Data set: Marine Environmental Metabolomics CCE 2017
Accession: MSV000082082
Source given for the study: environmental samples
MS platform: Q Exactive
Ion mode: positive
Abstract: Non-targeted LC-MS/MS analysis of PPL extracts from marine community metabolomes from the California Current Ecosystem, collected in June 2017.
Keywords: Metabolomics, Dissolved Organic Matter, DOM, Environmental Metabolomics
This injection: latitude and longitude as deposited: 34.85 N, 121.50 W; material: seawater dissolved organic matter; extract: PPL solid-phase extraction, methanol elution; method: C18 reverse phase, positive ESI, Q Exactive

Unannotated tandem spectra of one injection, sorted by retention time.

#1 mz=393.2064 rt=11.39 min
strong (>30%): 172.1156 116.0529
medium (5-30%): 347.7548 263.1387 204.0882

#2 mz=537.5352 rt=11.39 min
strong (>30%): 282.2790 281.2950
medium (5-30%): 537.5397 299.3053

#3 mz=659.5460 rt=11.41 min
strong (>30%): 167.0705 135.1167 121.1015 109.1014 105.0699 97.1013 95.0856 93.0700 81.0701 79.0546

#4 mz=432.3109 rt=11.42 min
strong (>30%): 432.3113 414.3011
medium (5-30%): 396.2902 151.1121 149.1329 147.0808 121.1012 119.0860 109.1012 95.0853

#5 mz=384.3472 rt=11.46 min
strong (>30%): 338.3418
medium (5-30%): 321.3156 303.3033 149.1329 135.1171 121.1013 97.1013 95.0857 83.0858 81.0701

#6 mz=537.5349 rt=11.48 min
strong (>30%): 282.2790 281.2949
medium (5-30%): 537.5369 299.3052

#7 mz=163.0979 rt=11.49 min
strong (>30%): 163.0980 140.0820 136.0870 123.0792 122.0714 82.0527 81.0449
medium (5-30%): 98.0713 97.0761 95.0604

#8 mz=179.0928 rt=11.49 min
strong (>30%): 137.0823
medium (5-30%): 179.0930 120.0558 95.0604
weak (<5%): 161.0825 110.0715 96.0556

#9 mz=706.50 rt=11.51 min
strong (>30%): 663.4540 607.3920 551.3295 495.2666 439.2033
medium (5-30%): 383.1412 327.0780

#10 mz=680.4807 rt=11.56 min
strong (>30%): 663.4525 607.3931 551.3290 495.2660 439.2037 383.1407
medium (5-30%): 327.0789

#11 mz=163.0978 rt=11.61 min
strong (>30%): 163.0981 136.0872 122.0714 82.0527 81.0450
medium (5-30%): 140.0820 123.0792 98.0714 95.0604
weak (<5%): 97.0763

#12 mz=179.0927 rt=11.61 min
strong (>30%): 137.0824
medium (5-30%): 179.0930 120.0558 95.0605
weak (<5%): 96.0557

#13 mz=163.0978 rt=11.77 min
strong (>30%): 163.0981 136.0871 123.0792 122.0715 82.0528 81.0449
medium (5-30%): 140.0819 98.0715 97.0761 95.0605

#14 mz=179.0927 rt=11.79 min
strong (>30%): 137.0823
medium (5-30%): 179.0929 120.0557 95.0604
weak (<5%): 96.0557

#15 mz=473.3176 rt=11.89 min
strong (>30%): 417.2557 361.1932 305.1297
medium (5-30%): 473.3176 249.0675

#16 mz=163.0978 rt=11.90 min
strong (>30%): 163.0980 136.0871 122.0714 82.0527 81.0449
medium (5-30%): 140.0819 123.0792 98.0715 95.0605
weak (<5%): 97.0761

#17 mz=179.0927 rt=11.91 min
strong (>30%): 137.0823
medium (5-30%): 179.0931 120.0557 95.0604
weak (<5%): 161.0827 138.0664 110.0715 96.0558

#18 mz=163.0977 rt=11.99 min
strong (>30%): 163.0980 136.0871 123.0792 122.0714 82.0527 81.0449
medium (5-30%): 140.0820 98.0713 97.0761 95.0605

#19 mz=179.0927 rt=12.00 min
strong (>30%): 137.0823
medium (5-30%): 179.0928 120.0558 95.0604
weak (<5%): 161.0824 110.0714 96.0557

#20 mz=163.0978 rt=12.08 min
strong (>30%): 163.0980 136.0871 122.0714 82.0528 81.0449
medium (5-30%): 140.0819 123.0792 98.0714 97.0760 95.0604

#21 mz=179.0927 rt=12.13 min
strong (>30%): 137.0823
medium (5-30%): 179.0930 120.0558 95.0605
weak (<5%): 110.0716 96.0558

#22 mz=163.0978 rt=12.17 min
strong (>30%): 163.0979 136.0870 123.0791 122.0714 82.0527 81.0449
medium (5-30%): 140.0818 98.0712 97.0761 95.0604

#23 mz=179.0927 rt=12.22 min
strong (>30%): 137.0823
medium (5-30%): 179.0930 120.0558 95.0604
weak (<5%): 161.0825 138.0664 110.0713 96.0557

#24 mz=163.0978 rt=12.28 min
strong (>30%): 163.0981 136.0871 123.0792 122.0714 82.0528 81.0450
medium (5-30%): 140.0819 98.0714 97.0763 95.0605

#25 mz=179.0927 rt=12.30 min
strong (>30%): 137.0823
medium (5-30%): 179.0931 120.0557 95.0604
weak (<5%): 110.0715 96.0557

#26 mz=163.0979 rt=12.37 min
strong (>30%): 163.0980 136.0871 123.0792 122.0714 82.0528 81.0449
medium (5-30%): 140.0819 98.0715 97.0762 95.0605

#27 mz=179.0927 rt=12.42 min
strong (>30%): 137.0823
medium (5-30%): 179.0931 120.0559 95.0605
weak (<5%): 161.0825 138.0665 110.0714 96.0557

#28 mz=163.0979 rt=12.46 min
strong (>30%): 163.0981 136.0871 123.0793 122.0714 82.0528 81.0449
medium (5-30%): 140.0820 98.0714 97.0761 95.0605

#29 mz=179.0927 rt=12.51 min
strong (>30%): 137.0824
medium (5-30%): 179.0931 120.0557 95.0605
weak (<5%): 161.0827 110.0716 96.0555

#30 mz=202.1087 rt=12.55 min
strong (>30%): 161.0824
medium (5-30%): 202.1088 179.0930 120.0558 93.0449
weak (<5%): 134.0716 121.0634 79.0290

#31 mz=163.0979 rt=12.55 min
strong (>30%): 163.0980 136.0871 123.0792 122.0714 81.0449
medium (5-30%): 140.0820 98.0714 97.0760 95.0605 82.0528

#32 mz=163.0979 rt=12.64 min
strong (>30%): 163.0980 136.0871 122.0714 81.0450
medium (5-30%): 140.0820 123.0793 98.0714 97.0761 95.0606 82.0528

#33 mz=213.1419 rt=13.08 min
strong (>30%): 213.1419 145.0430
medium (5-30%): 197.1106 195.1313 179.1001 131.0273 129.0480
weak (<5%): 162.9930 147.0223 113.0164

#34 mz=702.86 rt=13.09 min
strong (>30%): 226.9519 158.9642
medium (5-30%): 430.9141 362.9269 294.9382 90.9767

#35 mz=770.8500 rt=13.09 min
strong (>30%): 226.9520 158.9646 90.9767
medium (5-30%): 620.4883 543.2266 430.9141 362.9266 360.9119 288.9242 220.9348

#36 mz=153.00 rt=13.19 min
strong (>30%): 129.9791 111.9685 89.0021
medium (5-30%): 135.9704 117.9597 112.0181 100.0145 98.0074 88.9525 88.0044

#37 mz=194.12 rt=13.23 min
strong (>30%): 194.1179 135.0443
medium (5-30%): 170.9731 155.9750 142.9785 141.9706 129.9791 125.9645 111.9685
weak (<5%): 82.9335
